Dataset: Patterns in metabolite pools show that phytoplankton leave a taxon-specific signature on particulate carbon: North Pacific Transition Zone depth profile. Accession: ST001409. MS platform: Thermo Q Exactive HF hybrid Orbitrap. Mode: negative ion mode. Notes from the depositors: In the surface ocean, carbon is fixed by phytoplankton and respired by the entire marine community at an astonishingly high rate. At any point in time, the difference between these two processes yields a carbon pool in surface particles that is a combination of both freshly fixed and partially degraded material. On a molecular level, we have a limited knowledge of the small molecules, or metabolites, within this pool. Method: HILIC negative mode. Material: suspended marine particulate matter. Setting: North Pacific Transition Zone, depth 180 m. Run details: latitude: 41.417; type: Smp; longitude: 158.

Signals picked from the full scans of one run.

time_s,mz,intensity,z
314,215.838,6.7e5,-
316,60.967,1.3e6,-
317,61.018,5.1e5,-
324,61.987,1.9e7,-
325,103.039,1.5e6,-
327,61.017,5.0e5,-
329,61.017,1.0e6,-
330,60.870,7.0e5,-
330,132.056,4.9e5,-
331,106.040,5.4e6,1
331,83.024,1.4e6,-
331,107.035,1.2e6,-
331,109.040,9.0e5,-
331,82.040,7.0e5,-
331,91.029,6.2e5,-
331,145.051,4.9e5,-
331,60.983,1.2e6,-
341,83.024,9.8e5,-
342,103.039,1.7e6,-
342,60.983,1.1e6,-
346,179.087,2.1e6,-
351,60.870,7.2e5,-
351,61.001,1.2e6,-
352,60.983,9.2e5,-
360,106.040,3.7e6,-
360,83.024,1.2e6,-
360,107.035,9.6e5,-
360,109.040,8.1e5,-
360,82.040,5.1e5,-
361,60.967,1.0e6,-
363,114.935,2.5e6,-
365,60.870,7.4e5,-
368,106.040,2.3e6,-
368,107.035,5.5e5,-
370,103.039,1.7e6,-
372,114.935,2.5e6,-
372,60.008,2.4e6,-
372,60.870,6.3e5,-
377,60.983,1.3e6,-
382,115.076,5.8e5,-
383,83.024,9.2e5,-
385,94.980,2.3e6,-
385,60.008,2.2e6,-
386,114.935,2.2e6,-
392,106.040,1.8e6,-
394,60.870,7.5e5,-
396,60.967,1.3e6,-
396,61.017,1.0e6,-
396,109.040,5.4e5,-
397,96.969,6.4e5,-
399,60.983,1.1e6,-
402,94.980,2.4e6,-
403,61.001,1.2e6,-
405,107.035,5.3e5,-
406,106.040,1.6e6,-
406,60.870,5.7e5,-
406,109.040,5.3e5,-
414,60.983,1.2e6,-
415,94.980,2.2e6,-
416,60.870,7.3e5,-
418,61.017,9.5e5,-
419,60.967,1.4e6,-
420,106.040,4.5e6,-
420,107.035,1.2e6,-
420,132.056,5.8e5,-
420,94.980,2.2e6,-
421,83.024,8.4e5,-
424,114.935,2.0e6,-
428,60.983,1.2e6,-
428,167.057,6.2e5,-
432,60.870,7.0e5,-
433,60.983,1.0e6,-
435,60.870,7.4e5,-
443,106.040,2.1e6,1
444,166.054,1.1e7,-
444,61.987,4.6e6,-
444,337.907,4.3e6,-
444,339.905,2.1e6,-
444,61.017,8.6e5,-
444,560.877,6.0e5,-
444,130.930,5.3e5,-
445,114.935,2.0e6,-
445,60.870,5.3e5,-
447,94.980,2.1e6,-
450,178.072,1.2e6,-
450,61.017,1.1e6,-
450,60.983,1.0e6,-
450,116.071,6.4e5,-
453,103.039,1.3e6,-
453,60.967,7.1e5,-
455,94.980,2.3e6,-
456,114.935,1.9e6,-
459,83.024,6.0e5,-
460,124.990,1.3e6,-
460,60.983,1.3e6,-
460,60.870,7.1e5,-
461,126.997,6.3e5,-
463,128.034,1.1e6,-
466,61.001,1.3e6,-
467,114.935,1.9e6,-
469,60.008,3.0e6,-
471,114.935,1.7e6,-
471,60.870,8.3e5,-
471,168.050,5.7e5,-
471,115.076,5.2e5,-
476,94.980,2.3e6,-
476,61.017,5.7e5,-
477,60.967,1.3e6,-
478,60.983,9.9e5,-
478,61.017,9.1e5,-
480,60.870,7.0e5,-
481,62.996,8.1e6,-
486,60.008,3.0e6,1
486,94.980,2.3e6,-
487,106.040,4.4e6,1
487,83.024,1.2e6,-
487,107.035,1.1e6,-
487,109.040,8.6e5,-
487,91.029,6.3e5,-
488,132.056,6.2e5,-
490,60.983,1.2e6,-
495,114.935,1.7e6,-
495,61.017,7.9e5,-
503,114.935,1.7e6,-
503,60.870,6.0e5,-
505,60.983,1.0e6,-
505,61.002,6.2e5,-
507,150.041,5.4e5,-
512,106.040,2.8e6,-
512,107.035,9.8e5,-
512,132.056,5.4e5,-
513,60.983,1.0e6,-
516,60.870,7.3e5,-
520,301.684,2.7e6,-
520,96.959,1.2e6,-
521,299.686,8.1e5,-
521,178.844,6.6e5,-
522,60.967,1.0e6,-
522,167.851,1.2e6,-
522,60.870,7.8e5,-
523,182.825,1.0e6,-
524,290.007,5.6e5,-
525,303.682,3.3e6,-
525,305.680,1.8e6,-
530,106.040,3.0e6,-
530,107.035,8.0e5,-
533,60.983,1.1e6,-
536,60.870,7.2e5,-
537,106.040,2.7e6,-
537,107.035,7.1e5,-
538,78.918,1.0e8,-
538,226.761,5.6e5,-
539,80.916,1.2e8,-
539,224.763,2.2e6,-
539,220.767,1.3e6,-
540,142.916,1.7e7,-
540,140.919,1.6e7,-
540,222.765,3.1e6,-
543,60.983,1.0e6,-
545,106.040,3.4e6,-
545,83.024,1.3e6,-
545,109.040,9.3e5,-
545,107.035,8.9e5,-
545,60.870,6.0e5,-
545,91.029,5.0e5,-
549,160.842,6.3e5,-
550,180.842,7.5e5,-
553,60.967,1.1e6,-
553,61.017,8.9e5,-
553,184.823,5.1e5,-
553,169.849,1.7e6,-
553,180.827,5.5e5,-
556,292.005,5.7e5,-
557,60.008,2.2e6,-
558,392.820,1.5e6,-
558,390.822,1.1e6,-
558,171.847,7.1e5,-
558,258.783,5.8e5,-
560,337.907,1.0e6,-
560,60.983,7.0e5,-
563,60.008,2.1e6,1
563,114.935,1.2e6,-
563,61.017,1.1e6,-
564,60.967,1.3e6,-
565,123.901,1.5e6,-
565,257.734,7.5e5,-
565,346.873,6.5e5,-
565,259.732,6.2e5,-
566,125.899,5.9e5,-
570,213.784,6.2e5,-
570,60.870,5.8e5,-
571,60.982,7.9e5,-
572,176.817,5.1e5,-
572,60.983,9.9e5,-
573,178.815,8.2e5,-
575,106.040,2.4e6,-
575,169.833,1.5e6,-
575,167.836,1.4e6,-
575,171.831,8.1e5,-
575,107.035,7.6e5,-
